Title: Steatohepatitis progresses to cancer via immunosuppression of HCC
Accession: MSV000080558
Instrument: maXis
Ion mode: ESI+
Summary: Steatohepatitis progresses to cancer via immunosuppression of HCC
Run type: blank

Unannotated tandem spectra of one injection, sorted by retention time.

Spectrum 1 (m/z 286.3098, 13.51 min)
194.8703:5 202.8004:9 228.8956:14 229.0324:5 233.8969:11 235.9005:11 236.8958:6 242.1116:4 243.8795:6 245.8895:10 256.8869:7 261.8928:16 270.9161:5 279.9046:6 280.8997:6 281.8969:8 286.3094:100

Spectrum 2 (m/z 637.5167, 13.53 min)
109.0935:3 133.1068:4 145.0966:3 152.0853:4 181.1083:3 264.2722:6 273.1832:6 291.2132:3 309.2799:3 310.3066:4 311.3083:3 317.2838:3 328.1838:4 330.2539:62 331.2587:5 357.0295:4 443.3862:3 469.1556:4 534.4609:5 590.5194:3 604.5474:4 628.3827:4 634.4405:8 634.5220:5 634.5508:6 635.1639:3 635.4942:25 637.5165:100

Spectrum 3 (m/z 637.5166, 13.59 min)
97.0660:3 107.9701:3 110.0324:3 123.0398:4 163.1098:3 199.0905:4 213.1649:4 268.2955:3 273.1797:3 330.2523:38 331.2594:13 332.2536:3 339.1844:2 357.0659:2 368.8579:2 398.3060:2 596.4218:3 598.5095:3 618.5867:2 634.4009:4 634.4362:10 634.5542:3 634.6343:3 635.4216:5 635.4985:23 635.5540:8 635.7202:3 637.5185:100

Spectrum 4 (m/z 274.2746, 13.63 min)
80.9510:100 135.0027:70 138.0933:54 208.9812:81 213.0974:51

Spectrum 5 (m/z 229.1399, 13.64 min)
107.0107:5 117.9607:5 118.9728:5 131.0619:6 141.9872:7 145.9545:7 148.0696:8 163.9643:22 186.9804:14 190.1006:6 229.1419:100

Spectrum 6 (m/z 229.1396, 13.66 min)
87.0958:7 129.9716:6 130.0757:5 147.9526:6 150.0464:7 185.9887:6 187.9868:5 229.1394:100

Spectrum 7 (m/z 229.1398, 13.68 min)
119.9707:13 126.1134:7 142.9937:7 149.0708:5 161.0181:4 163.9653:4 175.1505:5 186.9769:6 190.0975:8 201.0920:4 229.1398:100

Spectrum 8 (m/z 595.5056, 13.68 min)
281.1435:6 282.2795:5 310.3049:8 328.3114:7 539.5934:5 576.5385:5 592.5588:5 593.3999:5 593.4914:100 593.5775:8 595.5089:60

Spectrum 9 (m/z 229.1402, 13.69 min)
119.9736:6 132.0709:10 134.0852:5 138.9894:8 148.0887:10 149.0691:5 173.9757:6 186.9780:6 190.0826:8 211.1239:13 229.1403:100

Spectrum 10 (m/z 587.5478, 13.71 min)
528.3862:2 585.4858:45 587.5485:100

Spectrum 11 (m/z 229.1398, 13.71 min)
149.0897:10 150.0672:6 163.9638:4 167.0653:6 184.8929:12 187.9801:4 189.1141:5 190.0912:6 208.9077:4 215.1286:6 229.1386:100

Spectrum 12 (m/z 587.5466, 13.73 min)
573.5269:4 585.4849:75 587.5478:100

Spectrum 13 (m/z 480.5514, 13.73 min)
174.0098:3 174.9058:2 200.2047:3 252.1505:4 254.2089:2 254.2446:2 283.2555:3 306.3287:3 313.2715:2 411.3104:2 425.2648:2 441.2362:3 460.4830:2 474.0685:2 478.3408:2 478.4979:28 480.5497:100

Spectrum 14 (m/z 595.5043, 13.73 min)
83.0898:3 200.9664:3 221.1966:5 225.2185:4 241.1789:3 264.2396:4 266.2387:3 267.2725:4 268.3087:4 282.2825:8 282.3117:6 290.2202:3 292.2756:4 310.3168:4 311.3089:5 356.3722:3 394.4398:3 495.5648:3 538.5879:7 574.5184:8 575.5614:4 578.5750:3 593.4299:4 593.4908:69 593.6016:6 595.5048:100

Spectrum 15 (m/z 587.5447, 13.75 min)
573.5202:5 585.4827:75 587.5469:100

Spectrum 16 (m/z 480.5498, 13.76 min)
85.1023:2 122.0358:2 140.1159:2 158.1542:2 181.0183:2 182.9359:1 184.0733:1 296.2897:1 324.0840:1 327.1391:1 334.2856:1 339.2862:1 436.9774:1 454.9661:1 455.0715:1 463.4176:1 478.4215:1 478.4494:2 478.4972:21 480.5490:100

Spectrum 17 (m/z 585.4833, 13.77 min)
179.0901:2 246.0214:3 264.2694:6 282.2757:3 285.1329:3 305.2344:5 352.2613:5 372.3643:2 400.0538:4 413.3510:4 432.3540:4 494.5507:3 523.5302:3 541.4546:3 543.5643:3 573.5618:4 580.0851:3 581.4900:5 582.3631:7 582.4426:3 582.5856:2 583.4645:11 583.5202:5 585.4828:100

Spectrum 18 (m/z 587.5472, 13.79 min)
301.2157:2 348.9143:2 398.2398:2 399.0883:2 584.4339:2 584.4977:6 585.4833:42 585.5837:2 587.5448:100

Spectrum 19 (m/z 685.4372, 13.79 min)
125.0827:3 176.1126:3 200.0217:4 252.2704:3 260.2075:3 264.2656:8 265.2607:4 280.2607:4 282.2819:10 283.2846:5 301.3144:4 327.1389:3 382.3658:4 536.2241:3 608.4988:3 628.6119:4 646.6178:5 648.9557:3 664.6193:11 665.6306:10 681.5302:4 682.5704:5 682.6234:14 683.2519:3 683.4816:5 683.5565:10 683.6415:7 685.4364:100

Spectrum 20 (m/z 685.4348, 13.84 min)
121.1004:1 165.1077:2 174.1541:1 228.1892:1 254.2922:2 263.0107:2 264.2692:4 266.2541:2 282.2773:6 300.2907:1 310.3027:1 364.1743:1 375.2496:2 605.6118:1 617.5515:2 646.3618:1 646.6210:1 664.4680:2 664.6279:4 665.6135:3 682.3094:1 682.4241:1 682.6324:13 682.7790:1 683.4330:2 683.5610:9 683.6387:5 685.4338:100

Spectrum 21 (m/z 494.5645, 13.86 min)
158.9581:1 215.0171:1 221.1109:1 237.0012:1 243.2795:1 268.2966:1 318.6864:2 318.7900:1 333.0147:1 378.9394:1 463.7786:1 478.3208:1 491.2884:1 492.2553:1 492.4275:1 492.4904:1 492.5499:6 494.5654:100

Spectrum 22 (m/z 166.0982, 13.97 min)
84.0460:76 108.0827:32 123.0900:81 124.0869:100 125.0762:45 139.9889:53 148.0896:53 149.0707:31 149.0897:26 150.0741:60

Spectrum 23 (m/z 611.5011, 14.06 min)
81.0694:2 169.1163:1 178.9893:1 279.2290:1 280.2618:2 282.3107:2 301.2111:3 303.2349:1 308.3111:1 312.3259:3 325.1904:2 325.3581:1 331.2665:3 333.2808:2 334.2839:1 362.3000:1 500.2935:2 504.2961:2 565.5556:2 591.5244:1 597.5549:1 608.6624:2 608.9107:2 609.3223:1 609.4844:4 609.5886:2 609.6655:3 611.5010:100

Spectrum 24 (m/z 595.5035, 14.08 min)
209.2092:2 225.2459:2 236.2356:2 238.8283:3 252.2765:2 264.2706:5 265.2662:7 282.2747:1 282.3113:2 310.3014:2 328.3212:3 437.4990:2 492.5552:1 507.2959:1 520.1732:2 524.0337:2 525.0194:2 530.4763:2 538.5975:4 539.6268:3 574.6542:2 575.5361:2 576.4427:2 576.5683:14 577.5714:9 593.4989:12 593.5707:2 595.5052:100

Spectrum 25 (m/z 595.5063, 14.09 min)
106.0648:2 115.9437:2 163.1544:2 247.2469:2 252.2671:5 253.2694:3 264.2456:4 264.2697:14 280.2952:2 282.2711:4 282.3191:2 311.3068:2 325.3091:2 328.3183:4 395.4441:2 539.5928:3 558.5581:5 574.1696:2 576.5662:22 577.5778:11 578.0213:2 578.5871:2 579.3081:2 592.5594:4 593.3901:3 593.4899:13 593.5730:2 595.5065:100

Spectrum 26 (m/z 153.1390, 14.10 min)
110.0748:5 153.1371:100

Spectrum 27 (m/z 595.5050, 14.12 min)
95.0889:3 158.9616:3 200.0401:2 236.2399:4 238.1389:4 242.2770:2 246.2284:3 252.2359:4 255.2914:3 264.1663:2 264.2189:4 264.2669:21 265.2757:6 282.2778:4 283.2820:5 334.9769:2 340.3523:3 464.5038:2 466.5316:3 506.5935:2 538.5867:6 576.5755:9 577.5327:3 591.3973:2 592.5557:2 593.4800:10 593.6531:4 595.5082:100

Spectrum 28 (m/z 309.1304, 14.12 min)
147.1111:10 175.0340:18 191.1374:10 235.9754:14 243.9405:7 245.0610:14 265.2076:11 282.1184:8 307.2556:11 309.1300:100

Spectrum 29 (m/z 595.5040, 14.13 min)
133.0841:2 184.0732:2 191.1800:3 195.1779:4 253.2760:3 254.2911:3 264.2660:7 265.1408:3 301.2845:4 310.3181:5 321.2863:3 327.3320:3 352.3889:2 460.8119:3 479.6778:3 496.7662:5 529.4844:3 538.5809:3 560.2290:3 574.5239:3 576.5665:14 577.5656:7 586.2883:2 588.9945:3 592.5265:2 593.3285:2 593.4933:12 595.5071:100

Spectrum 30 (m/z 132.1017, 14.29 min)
86.0983:88 106.0159:10 111.0222:16 121.9671:6 132.1039:100

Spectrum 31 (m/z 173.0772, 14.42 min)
173.0276:11 173.0776:100

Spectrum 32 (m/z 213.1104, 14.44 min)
130.0835:18 154.1630:9 162.9978:15 213.1125:100

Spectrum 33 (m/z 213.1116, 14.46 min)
130.0867:26 170.1922:13 173.0959:8 213.1125:100

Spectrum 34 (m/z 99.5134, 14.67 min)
79.0010:10 82.0636:5 88.0055:30 91.0048:5 97.0115:100

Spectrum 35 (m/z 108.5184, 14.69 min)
84.0039:21 87.0048:43 88.0072:20 96.0104:87 97.0102:72 97.9397:15 98.0132:100 105.0096:48 106.0154:30 107.0178:20

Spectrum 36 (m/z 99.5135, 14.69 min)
79.0003:7 87.0064:4 88.0056:51 92.9486:5 93.0048:4 97.0107:100 98.0080:14

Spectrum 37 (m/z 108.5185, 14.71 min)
78.0004:9 79.0549:6 81.0717:8 85.0096:8 86.0071:8 87.0058:69 88.0043:13 89.0097:8 89.9539:5 95.0147:9 96.0105:100 97.0112:51 98.0138:60 98.9542:7 99.9490:5 100.0088:8 100.0298:9 105.0188:10 106.0153:8 107.0063:6

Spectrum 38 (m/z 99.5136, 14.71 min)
74.9387:4 78.9995:7 87.0057:22 88.0050:26 89.0040:18 96.0086:11 97.0107:100 98.0087:22

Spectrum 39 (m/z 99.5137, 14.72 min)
79.0025:5 87.0056:100 88.0065:26 88.0234:6 89.0029:6 90.9493:5 96.0114:83 97.0113:56 98.0085:16

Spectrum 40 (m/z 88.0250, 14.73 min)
74.9379:16 78.0015:100 82.9972:6 84.9794:5 86.0086:54

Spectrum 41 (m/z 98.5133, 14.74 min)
78.0017:11 86.0098:11 87.0060:100 88.0067:8 95.0130:5 96.0110:87 97.0104:13

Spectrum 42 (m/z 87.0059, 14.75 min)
84.0158:30 87.0091:100

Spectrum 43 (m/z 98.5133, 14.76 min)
78.0003:6 86.0082:12 87.0061:100 90.9478:6 95.0136:6 96.0105:72 97.0112:11

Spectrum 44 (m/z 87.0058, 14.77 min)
75.0136:36 77.0035:42 84.0166:14 87.0072:100

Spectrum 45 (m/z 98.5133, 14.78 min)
78.0013:8 86.0084:11 87.0060:100 90.9482:7 95.0100:5 96.0102:99 97.0123:5

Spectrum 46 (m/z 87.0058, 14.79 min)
77.5005:38 84.0163:100 87.0020:34

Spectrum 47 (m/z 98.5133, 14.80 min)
78.0010:16 86.0085:13 87.0058:100 90.9485:7 95.0140:5 96.0107:95 97.0127:8

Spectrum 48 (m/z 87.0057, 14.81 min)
75.0123:52 75.0427:12 77.0037:30 78.0022:22 84.0165:48 87.0061:100

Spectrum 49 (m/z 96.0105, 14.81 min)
77.0031:14 81.0400:30 86.0080:100 87.0044:14 93.0223:25 94.0109:17 96.0088:22

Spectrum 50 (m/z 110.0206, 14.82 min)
78.0009:8 86.0086:8 87.0058:100 95.0134:6 96.0108:62 98.0158:11 99.0140:35 99.9483:4 105.0156:8 108.0189:4

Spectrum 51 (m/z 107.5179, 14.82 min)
77.0024:7 82.9988:7 86.0084:100 87.0054:18 88.9322:5 93.0213:21 95.0132:45 96.0119:21 96.8627:8 96.9679:10 97.8634:6 97.8832:5 97.9569:5 98.0022:9 104.0180:8 105.9353:7
